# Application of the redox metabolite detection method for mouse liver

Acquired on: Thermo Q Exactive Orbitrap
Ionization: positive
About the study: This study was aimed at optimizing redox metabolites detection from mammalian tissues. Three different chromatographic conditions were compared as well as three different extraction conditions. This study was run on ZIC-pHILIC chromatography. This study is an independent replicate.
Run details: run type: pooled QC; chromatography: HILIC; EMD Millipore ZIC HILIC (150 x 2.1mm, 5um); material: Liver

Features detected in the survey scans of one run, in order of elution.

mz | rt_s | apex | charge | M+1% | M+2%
175.144 | 706 | 1.3e5 | - | - | -
221.149 | 706 | 4.8e4 | - | - | -
226.159 | 706 | 4.1e4 | - | - | -
277.103 | 706 | 3.9e4 | - | - | -
115.075 | 706 | 3.7e4 | - | - | -
168.138 | 706 | 3.2e4 | - | - | -
415.212 | 706 | 3.1e4 | - | - | -
225.196 | 706 | 2.9e4 | - | - | -
116.107 | 706 | 2.7e4 | - | - | -
590.089 | 706 | 2.7e4 | - | - | -
164.136 | 706 | 2.5e4 | - | - | -
695.069 | 706 | 2.4e4 | - | - | -
435.300 | 706 | 2.3e4 | - | - | -
308.080 | 708 | 1.4e5 | 2 | 30 | -
733.109 | 708 | 1.4e5 | - | - | -
691.060 | 708 | 1.4e5 | 1 | 24 | 46
375.053 | 708 | 1.2e5 | - | - | -
484.117 | 708 | 1.2e5 | - | - | -
132.077 | 708 | 1.1e5 | - | - | -
749.076 | 708 | 8.4e4 | 1 | 37 | -
679.105 | 708 | 7.5e4 | - | - | -
70.571 | 708 | 7.3e4 | - | - | -
263.087 | 708 | 7.2e4 | - | - | -
370.098 | 708 | 6.6e4 | - | - | -
70.570 | 708 | 4.7e4 | - | - | -
673.090 | 708 | 4.7e4 | - | - | -
231.043 | 708 | 4.6e4 | - | - | -
484.277 | 708 | 4.6e4 | - | - | -
266.115 | 708 | 4.4e4 | - | - | -
380.241 | 708 | 4.0e4 | - | - | -
673.070 | 708 | 4.0e4 | - | - | -
107.070 | 708 | 4.0e4 | - | - | -
619.166 | 708 | 3.9e4 | - | - | -
771.058 | 708 | 3.7e4 | - | - | -
177.040 | 708 | 3.3e4 | - | - | -
172.097 | 708 | 3.2e4 | - | - | -
353.071 | 708 | 3.1e4 | - | - | -
276.155 | 708 | 3.0e4 | - | - | -
116.053 | 708 | 2.9e4 | - | - | -
180.160 | 708 | 2.9e4 | - | - | -
262.051 | 708 | 2.8e4 | - | - | -
82.014 | 708 | 2.8e4 | - | - | -
146.081 | 708 | 2.6e4 | - | - | -
121.040 | 708 | 2.6e4 | - | - | -
711.126 | 710 | 2.1e5 | 1 | 33 | 19
755.090 | 710 | 1.1e5 | 1 | 28 | -
613.211 | 710 | 9.1e4 | - | - | -
204.087 | 710 | 4.0e4 | - | - | -
759.221 | 710 | 3.5e4 | - | - | -
115.112 | 710 | 3.2e4 | - | - | -
117.102 | 710 | 2.9e4 | - | - | -
186.149 | 710 | 2.8e4 | - | - | -
259.021 | 712 | 6.1e4 | - | - | -
249.071 | 712 | 4.3e4 | - | - | -
789.027 | 712 | 3.2e4 | - | - | -
556.138 | 715 | 1.3e5 | - | - | -
326.056 | 715 | 7.5e4 | - | - | -
777.071 | 715 | 3.6e4 | - | - | -
211.169 | 715 | 3.1e4 | - | - | -
118.069 | 715 | 2.5e4 | - | - | -
142.939 | 717 | 1.3e5 | - | - | -
260.001 | 717 | 4.8e4 | - | - | -
309.165 | 717 | 4.6e4 | - | - | -
209.154 | 717 | 4.5e4 | - | - | -
357.283 | 717 | 3.8e4 | - | - | -
218.975 | 717 | 3.2e4 | - | - | -
181.122 | 717 | 3.0e4 | - | - | -
127.075 | 717 | 2.8e4 | - | - | -
214.180 | 717 | 2.7e4 | - | - | -
200.165 | 717 | 2.5e4 | - | - | -
323.145 | 719 | 1.3e5 | - | - | -
319.150 | 719 | 1.2e5 | - | - | -
132.077 | 719 | 1.2e5 | - | - | -
208.118 | 719 | 1.1e5 | - | - | -
252.108 | 719 | 8.8e4 | - | - | -
444.032 | 719 | 8.6e4 | - | - | -
164.921 | 719 | 8.4e4 | - | - | -
298.097 | 719 | 7.4e4 | - | - | -
126.022 | 719 | 5.5e4 | - | - | -
230.096 | 719 | 4.6e4 | - | - | -
576.410 | 719 | 4.4e4 | - | - | -
299.013 | 719 | 4.2e4 | - | - | -
137.046 | 719 | 4.0e4 | - | - | -
265.180 | 719 | 3.9e4 | - | - | -
308.091 | 719 | 3.9e4 | - | - | -
206.067 | 719 | 3.4e4 | - | - | -
154.086 | 719 | 3.4e4 | - | - | -
526.432 | 719 | 3.3e4 | - | - | -
180.160 | 719 | 3.0e4 | - | - | -
398.923 | 719 | 2.8e4 | - | - | -
196.091 | 719 | 2.7e4 | - | - | -
169.086 | 719 | 2.7e4 | - | - | -
476.395 | 719 | 2.6e4 | - | - | -
178.123 | 719 | 2.5e4 | - | - | -
123.081 | 719 | 2.5e4 | - | - | -
760.219 | 719 | 2.5e4 | - | - | -
449.367 | 719 | 2.1e4 | - | - | -
250.051 | 721 | 6.4e4 | - | - | -
186.149 | 721 | 3.8e4 | - | - | -
142.086 | 721 | 2.8e4 | - | - | -
170.118 | 721 | 2.6e4 | - | - | -
466.014 | 721 | 2.5e4 | - | - | -
187.133 | 723 | 3.9e4 | - | - | -
157.122 | 723 | 3.1e4 | - | - | -
327.078 | 723 | 3.0e4 | - | - | -
122.060 | 723 | 3.0e4 | - | - | -
686.200 | 723 | 2.5e4 | - | - | -
220.178 | 723 | 2.3e4 | - | - | -
293.175 | 723 | 2.2e4 | - | - | -
256.263 | 725 | 3.3e4 | - | - | -
221.138 | 725 | 2.8e4 | - | - | -
223.097 | 725 | 2.5e4 | - | - | -
226.098 | 725 | 2.3e4 | - | - | -
142.948 | 728 | 1.9e5 | - | - | -
244.968 | 728 | 9.3e4 | - | - | -
304.023 | 728 | 6.9e4 | - | - | -
321.005 | 728 | 5.5e4 | - | - | -
578.883 | 728 | 4.3e4 | - | - | -
900.874 | 728 | 3.4e4 | - | - | -
322.992 | 728 | 3.2e4 | - | - | -
327.253 | 728 | 2.7e4 | - | - | -
115.075 | 728 | 2.3e4 | - | - | -
259.939 | 730 | 1.1e5 | - | - | -
278.974 | 730 | 1.0e5 | - | - | -
345.050 | 730 | 9.4e4 | 1 | 26 | -
477.969 | 730 | 5.5e4 | - | - | -
442.959 | 730 | 4.4e4 | - | - | -
206.152 | 730 | 3.0e4 | - | - | -
172.097 | 730 | 2.9e4 | - | - | -
457.158 | 730 | 2.5e4 | - | - | -
499.951 | 732 | 2.1e5 | 1 | 20 | -
139.018 | 732 | 1.4e5 | - | - | -
679.899 | 732 | 1.3e5 | 1 | 24 | -
483.973 | 732 | 1.2e5 | 1 | 33 | 27
322.034 | 732 | 7.2e4 | - | - | -
476.935 | 732 | 7.2e4 | - | - | -
640.045 | 732 | 6.2e4 | - | - | -
245.961 | 732 | 6.1e4 | - | - | -
398.934 | 732 | 6.1e4 | - | - | -
458.923 | 732 | 6.0e4 | - | - | -
628.066 | 732 | 5.6e4 | - | - | -
338.012 | 732 | 5.0e4 | - | - | -
353.121 | 732 | 4.6e4 | - | - | -
620.436 | 732 | 4.4e4 | - | - | -
301.152 | 732 | 3.5e4 | - | - | -
425.287 | 732 | 3.3e4 | - | - | -
139.075 | 732 | 3.0e4 | - | - | -
673.881 | 732 | 2.6e4 | - | - | -
405.300 | 732 | 2.3e4 | - | - | -
244.191 | 732 | 2.2e4 | - | - | -
464.081 | 734 | 2.2e5 | 1 | 14 | -
296.985 | 734 | 1.4e5 | - | - | -
606.085 | 734 | 1.4e5 | - | - | -
486.064 | 734 | 7.5e4 | - | - | -
361.028 | 734 | 5.5e4 | - | - | -
220.925 | 734 | 5.0e4 | - | - | -
663.922 | 734 | 4.9e4 | - | - | -
376.951 | 734 | 4.9e4 | - | - | -
180.045 | 734 | 4.0e4 | - | - | -
239.128 | 734 | 3.6e4 | - | - | -
612.182 | 734 | 3.5e4 | - | - | -
584.900 | 734 | 3.3e4 | - | - | -
650.048 | 734 | 2.9e4 | - | - | -
173.154 | 734 | 2.9e4 | - | - | -
188.116 | 734 | 2.9e4 | - | - | -
169.086 | 734 | 2.9e4 | - | - | -
188.176 | 734 | 2.8e4 | - | - | -
203.053 | 734 | 2.4e4 | - | - | -
179.128 | 734 | 2.3e4 | - | - | -
164.136 | 734 | 2.2e4 | - | - | -
262.907 | 734 | 2.2e4 | - | - | -
153.128 | 734 | 2.2e4 | - | - | -
375.224 | 736 | 7.8e4 | - | - | -
685.916 | 736 | 5.3e4 | - | - | -
480.915 | 736 | 3.8e4 | - | - | -
417.978 | 736 | 2.4e4 | - | - | -
127.112 | 736 | 2.4e4 | - | - | -
363.924 | 738 | 1.1e5 | - | - | -
498.917 | 738 | 5.7e4 | - | - | -
532.385 | 738 | 4.5e4 | - | - | -
551.218 | 738 | 3.7e4 | - | - | -
295.951 | 738 | 3.3e4 | - | - | -
74.060 | 738 | 3.0e4 | - | - | -
316.188 | 738 | 2.9e4 | - | - | -
409.183 | 738 | 2.8e4 | - | - | -
220.182 | 738 | 2.8e4 | - | - | -
166.108 | 738 | 2.5e4 | - | - | -
118.069 | 738 | 2.5e4 | - | - | -
181.122 | 738 | 2.5e4 | - | - | -
445.120 | 738 | 2.3e4 | - | - | -
350.326 | 738 | 2.2e4 | - | - | -
178.131 | 738 | 2.1e4 | - | - | -
364.121 | 741 | 1.9e5 | - | - | -
261.121 | 741 | 4.8e4 | - | - | -
124.039 | 741 | 3.7e4 | - | - | -
184.181 | 741 | 3.6e4 | - | - | -
482.405 | 741 | 3.4e4 | - | - | -
492.405 | 741 | 3.3e4 | - | - | -
415.211 | 741 | 2.9e4 | - | - | -
214.180 | 741 | 2.9e4 | - | - | -
231.159 | 741 | 2.7e4 | - | - | -
109.101 | 741 | 2.5e4 | - | - | -
708.488 | 741 | 2.4e4 | - | - | -
128.071 | 741 | 2.2e4 | - | - | -
318.967 | 743 | 1.3e5 | - | - | -
302.989 | 743 | 6.2e4 | - | - | -
116.107 | 743 | 3.9e4 | - | - | -
664.462 | 743 | 3.2e4 | - | - | -
159.065 | 743 | 3.0e4 | - | - | -
301.955 | 743 | 2.9e4 | - | - | -
314.147 | 743 | 2.9e4 | - | - | -
178.123 | 743 | 2.7e4 | - | - | -
200.201 | 743 | 2.4e4 | - | - | -
154.086 | 743 | 2.4e4 | - | - | -
72.081 | 743 | 2.2e4 | - | - | -
147.077 | 745 | 2.2e5 | - | - | -
208.118 | 745 | 2.0e5 | - | - | -
327.116 | 745 | 1.9e5 | - | - | -
132.077 | 745 | 1.9e5 | - | - | -
173.092 | 745 | 1.8e5 | - | - | -
348.070 | 745 | 1.7e5 | - | - | -
283.957 | 745 | 1.6e5 | - | - | -
144.066 | 745 | 1.5e5 | - | - | -
180.087 | 745 | 1.4e5 | - | - | -
126.022 | 745 | 1.2e5 | - | - | -
252.108 | 745 | 1.2e5 | - | - | -
266.123 | 745 | 1.2e5 | - | - | -
367.005 | 745 | 7.7e4 | - | - | -
146.081 | 745 | 7.5e4 | - | - | -
137.046 | 745 | 6.6e4 | - | - | -
384.939 | 745 | 5.0e4 | - | - | -
383.905 | 745 | 4.5e4 | - | - | -
158.118 | 745 | 4.2e4 | - | - | -
225.196 | 745 | 3.6e4 | - | - | -
322.295 | 745 | 3.4e4 | - | - | -
349.929 | 745 | 3.3e4 | - | - | -
521.381 | 745 | 3.1e4 | - | - | -
438.379 | 745 | 3.0e4 | - | - | -
240.142 | 745 | 2.9e4 | - | - | -
157.134 | 745 | 2.5e4 | - | - | -
213.185 | 745 | 2.3e4 | - | - | -
166.065 | 745 | 2.2e4 | - | - | -
262.907 | 745 | 2.2e4 | - | - | -
414.006 | 747 | 5.8e4 | - | - | -
268.104 | 747 | 4.4e4 | - | - | -
241.155 | 747 | 3.2e4 | - | - | -
115.075 | 747 | 3.0e4 | - | - | -
627.200 | 747 | 2.9e4 | - | - | -
115.123 | 747 | 2.8e4 | - | - | -
493.350 | 747 | 2.8e4 | - | - | -
173.165 | 747 | 2.5e4 | - | - | -
222.113 | 747 | 2.5e4 | - | - | -
526.431 | 747 | 2.2e4 | - | - | -
221.074 | 747 | 2.1e4 | - | - | -
180.045 | 749 | 3.8e4 | - | - | -
685.203 | 749 | 3.3e4 | - | - | -
126.091 | 749 | 2.5e4 | - | - | -
223.096 | 749 | 2.4e4 | - | - | -
123.081 | 749 | 2.1e4 | - | - | -
123.040 | 752 | 1.8e5 | - | - | -
576.411 | 752 | 3.6e4 | - | - | -
492.405 | 752 | 3.4e4 | - | - | -
217.950 | 754 | 6.2e4 | - | - | -
218.984 | 754 | 4.5e4 | - | - | -
244.191 | 754 | 3.2e4 | - | - | -
316.188 | 754 | 3.0e4 | - | - | -
408.273 | 754 | 2.8e4 | - | - | -
449.366 | 754 | 2.4e4 | - | - | -
358.980 | 754 | 2.3e4 | - | - | -
240.096 | 754 | 2.2e4 | - | - | -
166.108 | 754 | 2.2e4 | - | - | -
139.018 | 756 | 2.0e5 | - | - | -
239.932 | 756 | 4.0e4 | - | - | -
238.898 | 756 | 3.8e4 | - | - | -
448.290 | 756 | 3.0e4 | - | - | -
203.007 | 756 | 2.7e4 | - | - | -
193.159 | 756 | 2.4e4 | - | - | -
405.300 | 756 | 2.3e4 | - | - | -
251.070 | 756 | 2.3e4 | - | - | -
195.975 | 756 | 2.2e4 | - | - | -
224.084 | 756 | 2.2e4 | - | - | -
164.930 | 758 | 1.2e5 | - | - | -
98.984 | 758 | 7.3e4 | - | - | -
306.075 | 758 | 4.7e4 | - | - | -
415.042 | 758 | 3.9e4 | - | - | -
482.405 | 758 | 2.7e4 | - | - | -
170.118 | 758 | 2.6e4 | - | - | -
417.040 | 758 | 2.5e4 | - | - | -
226.937 | 758 | 2.2e4 | - | - | -
164.128 | 760 | 1.0e5 | - | - | -
403.305 | 760 | 4.0e4 | - | - | -
197.154 | 760 | 2.7e4 | - | - | -
218.896 | 760 | 2.6e4 | - | - | -
146.081 | 760 | 2.5e4 | - | - | -
424.363 | 760 | 2.3e4 | - | - | -
226.904 | 763 | 3.2e4 | - | - | -
179.128 | 763 | 2.9e4 | - | - | -
308.886 | 763 | 2.6e4 | - | - | -
251.047 | 763 | 2.5e4 | - | - | -
157.122 | 763 | 2.4e4 | - | - | -
244.933 | 763 | 2.3e4 | - | - | -
437.345 | 765 | 3.5e4 | - | - | -
178.123 | 765 | 2.8e4 | - | - | -
710.221 | 765 | 2.8e4 | - | - | -
340.268 | 765 | 2.6e4 | - | - | -
409.183 | 765 | 2.5e4 | - | - | -
221.138 | 765 | 2.4e4 | - | - | -
126.091 | 765 | 2.2e4 | - | - | -
125.107 | 765 | 2.2e4 | - | - | -
169.134 | 767 | 3.6e4 | - | - | -
374.063 | 767 | 2.7e4 | - | - | -
240.143 | 767 | 2.4e4 | - | - | -
173.117 | 767 | 2.4e4 | - | - | -
173.165 | 767 | 2.1e4 | - | - | -
476.198 | 769 | 3.0e4 | - | - | -
142.086 | 769 | 2.6e4 | - | - | -
200.165 | 771 | 2.8e4 | - | - | -
231.159 | 771 | 2.5e4 | - | - | -
551.218 | 771 | 2.5e4 | - | - | -
177.061 | 774 | 1.2e5 | - | - | -
217.054 | 774 | 6.8e4 | - | - | -
70.065 | 774 | 5.6e4 | - | - | -
211.037 | 774 | 2.9e4 | - | - | -
125.038 | 774 | 2.8e4 | - | - | -
317.001 | 774 | 2.5e4 | - | - | -
122.085 | 774 | 2.5e4 | - | - | -
177.112 | 774 | 2.4e4 | - | - | -
157.029 | 774 | 2.4e4 | - | - | -
415.211 | 774 | 2.3e4 | - | - | -
283.025 | 774 | 2.2e4 | - | - | -
139.018 | 776 | 1.8e5 | - | - | -
252.063 | 776 | 3.8e4 | - | - | -
253.097 | 776 | 3.4e4 | - | - | -
220.178 | 776 | 3.1e4 | - | - | -
195.059 | 776 | 3.1e4 | - | - | -
154.086 | 776 | 2.7e4 | - | - | -
122.060 | 776 | 2.5e4 | - | - | -
155.079 | 778 | 7.0e4 | - | - | -
140.108 | 778 | 5.5e4 | - | - | -
177.091 | 778 | 3.1e4 | - | - | -
191.139 | 780 | 2.3e5 | - | - | -
211.169 | 780 | 3.4e4 | - | - | -
166.107 | 780 | 3.1e4 | - | - | -
157.134 | 780 | 2.9e4 | - | - | -
197.154 | 780 | 2.7e4 | - | - | -
173.117 | 780 | 2.4e4 | - | - | -
153.132 | 780 | 2.3e4 | - | - | -
132.102 | 782 | 5.6e4 | - | - | -
181.122 | 782 | 3.2e4 | - | - | -
214.180 | 782 | 3.0e4 | - | - | -
82.014 | 782 | 2.8e4 | - | - | -
221.138 | 782 | 2.8e4 | - | - | -
127.112 | 782 | 2.5e4 | - | - | -
240.096 | 782 | 2.2e4 | - | - | -
139.018 | 784 | 1.8e5 | - | - | -
168.138 | 784 | 3.0e4 | - | - | -
188.129 | 784 | 2.7e4 | - | - | -
251.070 | 784 | 2.7e4 | - | - | -
153.128 | 784 | 2.5e4 | - | - | -
98.984 | 787 | 7.4e4 | - | - | -
121.040 | 787 | 3.6e4 | - | - | -
686.200 | 787 | 2.6e4 | - | - | -
159.065 | 787 | 2.5e4 | - | - | -
231.159 | 787 | 2.2e4 | - | - | -
223.097 | 787 | 2.1e4 | - | - | -
156.991 | 789 | 6.6e4 | - | - | -
155.118 | 789 | 2.8e4 | - | - | -
304.937 | 789 | 2.5e4 | - | - | -
121.101 | 789 | 2.4e4 | - | - | -
226.905 | 789 | 2.3e4 | - | - | -
118.065 | 789 | 2.2e4 | - | - | -
189.149 | 789 | 2.2e4 | - | - | -
117.102 | 791 | 2.7e4 | - | - | -
260.880 | 791 | 2.6e4 | - | - | -
177.112 | 791 | 2.5e4 | - | - | -
375.938 | 791 | 2.2e4 | - | - | -
130.933 | 793 | 4.0e4 | - | - | -
72.081 | 793 | 2.2e4 | - | - | -
186.912 | 795 | 4.8e4 | - | - | -
256.263 | 795 | 3.4e4 | - | - | -
139.018 | 798 | 1.8e5 | - | - | -
189.135 | 798 | 7.8e4 | - | - | -
98.984 | 798 | 6.1e4 | - | - | -
122.006 | 798 | 4.4e4 | - | - | -
369.249 | 798 | 4.2e4 | - | - | -
351.937 | 798 | 3.3e4 | - | - | -
759.221 | 798 | 2.9e4 | - | - | -
612.181 | 798 | 2.9e4 | - | - | -
125.038 | 798 | 2.8e4 | - | - | -
142.086 | 798 | 2.6e4 | - | - | -
135.081 | 798 | 2.6e4 | - | - | -
219.983 | 798 | 2.5e4 | - | - | -
664.462 | 798 | 2.5e4 | - | - | -
195.975 | 798 | 2.5e4 | - | - | -
166.108 | 798 | 2.3e4 | - | - | -
312.167 | 798 | 2.2e4 | - | - | -
488.358 | 800 | 2.9e4 | - | - | -
327.253 | 800 | 2.6e4 | - | - | -
178.123 | 800 | 2.6e4 | - | - | -
444.332 | 800 | 2.4e4 | - | - | -
